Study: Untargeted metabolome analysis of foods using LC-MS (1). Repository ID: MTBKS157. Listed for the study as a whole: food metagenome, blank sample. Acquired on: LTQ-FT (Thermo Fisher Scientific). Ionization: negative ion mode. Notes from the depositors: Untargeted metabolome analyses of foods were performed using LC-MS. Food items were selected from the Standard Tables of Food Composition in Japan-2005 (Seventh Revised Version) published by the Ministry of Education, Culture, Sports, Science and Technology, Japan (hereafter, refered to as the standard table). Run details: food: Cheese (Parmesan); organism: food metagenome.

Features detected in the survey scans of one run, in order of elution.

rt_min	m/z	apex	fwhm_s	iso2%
55.08	677.027	2.3e4	25	-
55.08	1124.127	2.2e4	25	-
55.08	1127.651	2.1e4	20	-
55.08	675.756	2.1e4	45	-
55.08	1039.477	1.9e4	15	-
55.08	841.133	1.7e4	22	-
55.08	520.719	1.7e4	48	-
55.08	424.970	1.7e4	13	-
55.08	671.969	1.6e4	22	-
55.08	480.494	1.6e4	22	-
55.08	615.797	1.5e4	22	-
55.08	520.467	1.5e4	20	-
55.08	966.131	1.5e4	20	-
55.08	674.488	1.4e4	48	-
55.08	580.324	1.3e4	25	-
55.08	481.136	1.3e4	43	-
55.08	482.104	1.2e4	43	-
55.08	610.569	1.2e4	45	-
55.08	517.348	1.2e4	20	-
55.08	450.507	1.2e4	27	-
55.08	516.976	1.1e4	25	-
55.08	751.778	1.1e4	22	-
55.12	1347.190	1.6e4	20	-
55.12	1125.886	1.5e4	23	-
55.15	690.535	2.4e4	15	-
55.15	552.428	1.6e4	15	-
55.15	394.608	1.4e4	35	-
55.15	690.548	1.3e4	10	-
55.19	613.810	2.2e4	11	-
55.19	789.179	1.8e4	15	-
55.19	424.948	1.2e4	17	-
55.22	1381.079	1.3e4	11	-
55.26	956.467	3.7e4	15	-
55.37	1283.614	5.7e4	16	24
55.45	670.291	2.3e4	29	8
55.45	278.140	1.4e4	21	-
55.53	1214.145	2.1e4	25	-
55.61	1253.658	4.0e4	20	28
55.61	379.187	2.0e4	20	-
55.61	765.430	1.3e4	17	-
55.61	1068.527	1.3e4	15	20
55.70	954.545	2.3e4	20	17
55.70	427.187	1.4e4	22	-
55.78	808.413	4.1e4	19	-
55.78	848.413	2.2e4	14	-
55.78	791.398	1.6e4	21	-
55.82	1014.603	1.5e4	19	20
55.89	1194.642	1.6e4	16	-
55.89	844.424	1.1e4	19	17
55.93	968.486	1.3e4	16	-
55.97	785.390	2.3e4	16	-
56.05	699.360	3.1e4	23	11
56.09	615.182	1.1e4	28	-
56.12	319.166	1.1e4	23	-
56.16	1103.578	2.2e4	14	-
56.20	926.462	5.5e4	19	13
56.20	690.562	1.2e4	12	-
56.24	593.200	5.9e4	25	10
56.24	681.362	1.2e4	23	-
56.24	690.552	1.2e4	23	-
56.28	879.384	2.7e4	18	-
56.28	1011.029	2.2e4	16	-
56.28	958.445	1.2e4	16	-
56.32	414.261	3.5e4	20	-
56.32	685.291	1.3e4	18	-
56.39	388.188	5.7e4	21	-
56.39	975.484	1.4e4	18	16
56.39	1202.652	1.1e4	16	-
56.43	1044.527	2.6e4	16	32
56.54	1203.161	1.6e4	18	-
56.54	297.113	1.5e4	39	-
56.67	1153.591	2.3e4	19	22
56.77	264.124	1.8e4	9	-
56.86	1007.453	1.1e4	20	20
56.91	1211.624	1.5e4	19	-
57.00	822.419	1.2e4	33	14
57.07	1000.006	2.6e4	20	-
57.07	821.449	1.7e4	14	-
57.11	771.393	1.1e4	17	-
57.14	1369.720	6.2e4	13	30
57.14	1114.582	1.4e4	17	-
57.18	1077.556	4.0e4	13	27
57.18	1077.536	1.7e4	11	-
57.32	329.208	1.8e4	29	-
57.32	727.403	1.5e4	24	8
57.36	529.256	5.3e4	17	-
57.40	551.238	2.0e4	17	-
57.54	1265.661	1.2e4	19	28
57.54	361.180	1.1e4	13	-
57.63	523.314	1.4e4	22	-
57.76	978.495	2.1e4	17	14
57.76	361.180	1.8e4	26	-
57.81	1155.119	2.9e4	18	-
57.81	1405.755	1.1e4	20	37
58.01	1080.493	1.5e4	20	-
58.20	852.391	2.9e4	21	-
58.30	973.040	2.5e4	18	-
58.30	1028.031	1.5e4	15	-
58.35	407.219	3.1e4	24	-
58.35	805.378	1.2e4	15	9
58.92	1350.772	2.0e4	18	26
59.00	697.393	5.0e4	19	6
59.00	841.391	1.9e4	19	28
59.05	557.298	2.0e4	21	-
59.05	863.373	1.3e4	21	25
59.14	874.405	1.3e4	19	-
59.22	1184.654	1.4e4	19	-
59.27	448.245	2.3e4	57	-
59.27	1321.796	1.2e4	19	31
59.31	1126.559	2.8e4	24	21
59.41	989.499	6.8e4	19	15
59.46	336.229	1.2e4	19	-
59.55	936.418	1.2e4	21	12
59.68	441.203	1.4e4	20	-
59.84	317.151	2.5e4	29	-
59.84	964.837	1.2e4	48	-
59.84	962.254	1.2e4	48	-
59.84	519.215	1.2e4	48	-
59.84	758.438	1.2e4	24	-
59.84	614.745	1.2e4	48	-
59.84	562.076	1.1e4	48	-
59.88	772.426	5.2e4	19	9
59.88	788.399	3.5e4	19	11
59.88	527.274	1.7e4	21	-
59.88	1017.590	1.5e4	19	17
59.88	562.313	1.5e4	24	-
59.88	778.443	1.4e4	21	9
59.88	562.956	1.1e4	48	-
59.92	787.390	1.5e4	24	-
59.92	1421.231	1.3e4	26	-
59.92	843.104	1.3e4	48	-
59.92	517.719	1.2e4	48	-
59.92	690.553	1.2e4	21	-
59.96	690.582	1.3e4	16	-
59.96	613.852	1.1e4	11	-
60.03	1420.730	1.6e4	26	-
60.26	839.397	1.6e4	27	19
60.57	482.229	1.6e4	22	-
60.77	278.140	2.5e4	9	-
60.77	1458.673	1.7e4	18	31
60.91	897.439	1.9e4	21	15
60.99	375.192	2.6e4	23	-
61.11	428.277	1.1e4	21	-
61.15	690.575	1.5e4	18	-
61.15	234.150	1.3e4	28	-
61.15	610.198	1.3e4	23	23
61.15	613.845	1.3e4	18	-
61.15	967.427	1.1e4	30	-
61.19	890.352	3.3e4	20	17
61.19	595.243	1.8e4	20	-
61.19	964.835	1.5e4	30	-
61.19	690.541	1.5e4	16	-
61.19	519.214	1.5e4	30	-
61.19	517.721	1.5e4	30	-
61.19	843.105	1.4e4	30	-
61.19	613.819	1.4e4	19	-
61.19	962.256	1.4e4	30	-
61.19	562.076	1.3e4	28	-
61.19	750.210	1.3e4	30	-
61.19	562.955	1.3e4	30	-
61.19	614.743	1.3e4	28	-
61.19	860.392	1.2e4	20	-
61.19	612.651	1.2e4	28	-
61.19	516.977	1.1e4	30	-
61.19	789.190	1.1e4	13	-
61.23	874.380	2.8e4	20	-
61.23	889.344	1.6e4	20	-
61.23	858.416	1.3e4	18	16
61.23	278.135	1.1e4	28	-
61.26	741.419	4.1e4	20	10
61.26	880.397	1.2e4	28	-
61.26	690.564	1.2e4	23	-
61.30	622.371	3.0e4	28	-
61.33	630.282	2.8e4	20	8
61.37	351.135	4.9e4	23	-
61.45	343.224	5.4e4	49	-
61.49	375.196	1.3e4	17	-
61.53	329.233	1.3e4	31	-
61.62	1181.611	2.4e4	17	30
61.81	375.196	2.9e4	19	-
61.81	890.352	2.2e4	21	-
61.81	874.380	2.1e4	24	14
61.81	278.142	2.0e4	19	-
62.07	1325.717	4.4e4	16	32
62.24	388.270	1.1e4	20	-
62.34	711.408	3.9e4	20	7
62.34	1020.033	1.1e4	18	-
62.39	579.282	1.7e4	20	5
62.49	1003.552	2.0e4	20	21
62.54	452.302	1.2e4	20	-
62.68	918.461	6.8e4	18	11
62.92	1359.701	4.7e4	23	34
62.97	614.356	2.0e4	19	-
63.06	462.261	2.1e4	32	-
63.06	250.124	1.3e4	10	-
63.18	976.333	1.4e4	19	21
63.22	992.306	1.6e4	16	28
63.22	960.370	1.2e4	19	21
63.22	690.559	1.1e4	10	-
63.26	312.119	1.4e4	16	-
63.29	250.124	1.9e4	19	-
63.29	810.477	1.3e4	19	-
63.33	409.180	1.9e4	67	-
63.37	960.004	2.3e4	22	-
63.37	937.001	1.6e4	17	-
63.55	377.208	6.8e4	14	1
63.84	1214.579	2.3e4	18	24
64.31	1236.563	1.3e4	19	21
64.41	257.176	1.5e4	19	-
64.46	971.528	1.5e4	22	15
64.57	496.245	1.6e4	50	3
65.35	257.176	1.3e4	9	-
65.40	411.192	1.8e4	31	2
65.61	257.176	3.2e4	18	-
65.61	1239.643	2.3e4	21	31
65.66	987.518	1.4e4	18	19
65.76	308.129	2.4e4	24	-
65.76	352.119	1.8e4	27	-
65.80	274.145	1.5e4	21	-
66.15	357.239	5.3e4	42	-
66.61	334.075	1.2e4	22	4
66.98	953.571	5.4e4	22	13
67.23	1021.468	2.1e4	18	20
67.88	987.556	6.4e4	21	17
68.33	950.431	1.7e4	39	17
68.38	881.445	4.5e4	21	13
68.48	498.290	2.0e4	26	5
68.72	815.567	4.7e4	17	15
68.72	443.257	2.2e4	20	33
68.72	497.312	1.2e4	22	-
68.85	425.208	6.6e4	19	2
69.24	833.402	1.1e4	18	11
69.49	259.191	3.2e4	21	-
69.90	1198.585	3.1e4	19	26
71.31	448.307	6.3e4	22	3
71.88	215.165	1.4e4	12	-
72.03	215.165	2.5e4	18	-
72.22	315.254	2.3e4	24	-
72.42	313.238	1.3e4	39	-
72.91	315.254	4.9e4	23	-
72.99	376.944	1.3e4	38	62
73.04	846.110	1.4e4	30	-
73.04	690.558	1.3e4	25	-
73.07	962.255	1.6e4	30	-
73.07	614.744	1.5e4	33	-
73.07	967.431	1.4e4	33	-
73.07	613.821	1.3e4	28	-
73.07	612.650	1.3e4	33	-
73.07	959.687	1.2e4	30	-
73.07	1120.625	1.1e4	30	-
73.07	560.325	1.1e4	33	-
73.11	503.149	3.0e4	25	6
73.11	251.068	1.8e4	25	-
73.11	964.836	1.7e4	33	-
73.11	562.956	1.7e4	33	-
73.11	517.720	1.5e4	30	-
73.11	519.215	1.4e4	30	-
73.11	476.278	1.3e4	28	-
73.11	562.076	1.3e4	35	-
73.11	251.067	1.1e4	13	-
73.15	854.144	2.2e4	20	19
73.15	690.572	1.6e4	11	-
73.15	613.845	1.5e4	13	-
73.15	750.211	1.4e4	30	-
73.15	516.976	1.2e4	30	-
73.15	789.225	1.2e4	15	-
73.15	561.199	1.2e4	30	-
73.15	747.094	1.1e4	33	-
73.15	748.649	1.1e4	33	-
73.18	843.105	1.8e4	33	-
73.18	690.550	1.5e4	28	-
73.18	677.027	1.1e4	33	-
73.21	251.075	1.8e4	9	-
73.21	287.048	1.4e4	35	-
73.21	613.830	1.3e4	30	-
73.25	844.115	5.3e4	30	8
73.25	251.073	3.3e4	9	-
73.25	251.074	1.4e4	12	-
73.33	628.014	5.6e4	41	60
73.46	671.349	1.3e4	20	-
73.82	573.358	1.2e4	21	-
74.07	334.202	1.6e4	21	-
74.12	287.223	3.7e4	21	2
74.28	474.262	4.1e4	21	2
74.47	498.263	2.1e4	24	3
74.67	573.358	2.0e4	24	4
74.77	424.247	4.5e4	24	2
74.77	861.434	1.2e4	18	10
75.02	251.071	2.3e4	75	-
75.13	328.249	1.7e4	21	-
75.18	256.192	1.4e4	12	-
75.43	313.238	5.4e4	24	1
75.48	315.254	2.5e4	21	-
75.53	498.262	4.2e4	21	2
75.58	474.262	6.2e4	21	2
75.83	290.176	1.5e4	21	-
75.93	450.263	3.0e4	24	2
75.93	292.134	2.4e4	27	2
76.03	336.124	1.6e4	26	-
76.12	318.080	6.1e4	20	3
76.17	315.254	3.8e4	23	1
76.27	313.238	2.4e4	26	-
76.37	476.278	2.2e4	30	-
76.62	251.071	1.4e4	58	-
76.88	258.150	1.4e4	16	-
77.09	851.405	1.5e4	22	24
77.39	450.262	6.4e4	25	2
77.81	370.260	1.6e4	21	-
77.96	512.299	6.4e4	36	2
78.01	313.238	4.4e4	42	1
78.72	383.328	1.8e4	24	-
79.16	977.565	1.7e4	17	17
79.21	313.238	5.3e4	46	1
79.26	953.564	4.7e4	20	12
79.26	279.233	3.8e4	23	2
79.49	282.207	1.3e4	20	-
79.79	438.263	1.3e4	24	-
79.94	302.180	2.9e4	20	4
79.94	502.271	1.4e4	36	30
79.99	452.278	3.1e4	38	2
79.99	556.326	1.4e4	38	-
80.04	699.381	1.4e4	24	7
80.43	562.315	2.1e4	35	3
80.43	380.977	1.1e4	17	-
80.71	279.233	2.6e4	25	-
80.99	270.207	1.4e4	12	-
81.14	478.294	2.4e4	33	-
81.19	270.207	2.6e4	18	-
81.29	538.315	1.2e4	39	-
81.49	391.285	2.0e4	12	-
82.05	315.254	1.6e4	38	-
82.34	689.352	2.3e4	23	26
82.34	477.282	2.0e4	25	-
82.38	653.375	2.7e4	23	6
82.38	614.573	1.1e4	17	-
82.43	464.278	1.4e4	26	-
82.43	490.130	1.3e4	188	103
82.52	241.181	1.6e4	11	-
82.72	241.181	6.2e4	15	-
83.35	538.315	2.9e4	48	-
83.65	520.268	3.4e4	36	3
83.70	478.294	3.3e4	39	3
83.95	356.281	5.1e4	23	1
83.95	720.897	2.7e4	44	-
83.95	992.726	1.9e4	689	-
84.05	284.223	5.9e4	9	-
84.19	901.466	3.0e4	20	13
84.33	390.265	1.7e4	23	-
84.38	725.397	1.8e4	35	12
85.07	588.331	1.9e4	39	-
85.12	526.315	1.4e4	48	-
85.61	255.233	1.9e4	30	-
85.61	927.547	1.5e4	24	11
85.96	931.581	1.3e4	25	17
86.14	504.310	1.4e4	46	-
86.19	997.627	2.1e4	27	14
86.28	281.249	5.8e4	30	2
86.42	271.228	2.6e4	19	-
86.79	588.331	3.4e4	45	-
86.88	520.268	6.2e4	51	3
86.88	528.310	3.1e4	31	-
86.88	492.127	1.7e4	99	-
86.88	490.130	1.5e4	135	-
86.93	433.236	1.6e4	45	-
87.12	384.312	1.6e4	14	-
87.21	295.228	2.6e4	29	-
87.40	384.312	5.2e4	17	2
87.40	418.296	2.0e4	23	-
87.55	430.974	2.4e4	52	-
87.98	319.228	3.2e4	22	-
88.07	526.315	2.1e4	62	-
88.16	979.577	3.1e4	31	13
88.16	546.282	1.5e4	42	-
88.21	281.249	4.8e4	36	2
88.41	997.626	5.7e4	31	14
88.41	1007.611	1.5e4	23	17
88.50	528.310	5.2e4	29	3
88.59	330.211	1.7e4	11	-
88.63	243.197	2.1e4	16	-
88.68	762.529	1.7e4	22	9
88.72	504.310	2.7e4	64	-
88.72	330.211	2.0e4	11	-
88.91	554.302	2.2e4	51	30
89.05	465.286	3.1e4	23	3
89.05	635.449	2.1e4	167	-
89.20	572.482	1.9e4	544	-
89.20	582.511	1.8e4	526	-
89.30	634.445	6.2e4	177	-
89.55	661.465	2.4e4	233	-
89.85	297.244	6.6e4	39	-
89.90	570.284	2.5e4	60	-
90.00	370.296	1.3e4	23	-
90.05	693.407	1.2e4	25	8
90.10	739.413	3.9e4	23	6
90.10	298.239	3.4e4	23	-
90.10	729.384	1.5e4	25	27
90.28	466.294	1.2e4	42	-
90.55	988.696	1.7e4	352	-
90.64	444.312	1.5e4	24	-
90.73	410.328	4.1e4	30	-
